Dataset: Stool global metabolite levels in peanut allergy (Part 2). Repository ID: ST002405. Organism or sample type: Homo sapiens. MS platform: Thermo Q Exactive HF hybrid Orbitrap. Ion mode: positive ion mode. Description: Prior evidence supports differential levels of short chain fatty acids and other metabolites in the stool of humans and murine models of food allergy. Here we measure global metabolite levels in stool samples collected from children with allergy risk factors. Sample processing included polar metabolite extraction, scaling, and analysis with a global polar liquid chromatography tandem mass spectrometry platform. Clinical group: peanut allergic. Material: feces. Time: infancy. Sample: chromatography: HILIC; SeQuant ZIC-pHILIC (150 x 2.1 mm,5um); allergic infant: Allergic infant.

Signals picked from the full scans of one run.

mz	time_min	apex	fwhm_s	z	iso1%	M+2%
114.114	15.83	2.3e5	9	-	-	-
691.767	15.83	1.9e5	13	1	43	-
213.099	15.83	1.8e5	18	-	-	-
131.064	15.83	1.8e5	13	-	-	-
90.092	15.86	5.7e5	14	-	-	-
114.070	15.86	2.0e5	13	-	-	-
700.784	15.86	2.0e5	27	-	-	-
683.255	15.88	3.2e5	20	2	48	-
131.103	15.88	2.6e5	7	-	-	-
610.224	15.88	2.1e5	20	2	40	-
512.195	15.90	4.0e5	29	1	22	-
705.742	15.92	5.1e5	24	-	-	-
512.200	15.92	3.7e5	20	1	23	-
76.076	15.92	2.4e5	19	-	-	-
366.138	15.92	1.7e5	29	-	-	-
683.763	15.94	2.0e5	15	2	45	-
92.071	15.94	1.8e5	11	-	-	-
309.164	15.94	1.8e5	75	-	-	-
705.738	15.96	5.9e5	29	-	-	-
150.113	15.96	5.3e5	29	-	-	-
700.283	15.96	3.0e5	25	1	25	-
131.092	15.98	6.0e5	8	-	-	-
691.771	16.00	2.8e5	14	2	63	-
249.146	16.00	1.6e5	37	-	-	-
131.146	16.02	8.4e5	11	-	-	-
104.071	16.04	8.6e5	13	-	-	-
183.113	16.04	1.4e5	13	-	-	-
213.099	16.07	1.9e5	10	-	-	-
131.145	16.09	7.5e5	12	-	-	-
700.285	16.09	1.9e5	17	-	-	-
116.071	16.11	2.8e5	20	-	-	-
146.118	16.11	1.9e5	5	-	-	-
249.143	16.11	1.5e5	46	-	-	-
136.097	16.13	5.3e5	27	1	6	-
253.153	16.13	1.6e5	29	1	21	-
131.146	16.15	3.1e5	11	-	-	-
200.139	16.15	1.7e5	22	-	-	-
253.156	16.15	1.7e5	22	1	19	-
200.140	16.19	2.2e5	18	1	9	-
213.099	16.21	1.8e5	13	-	-	-
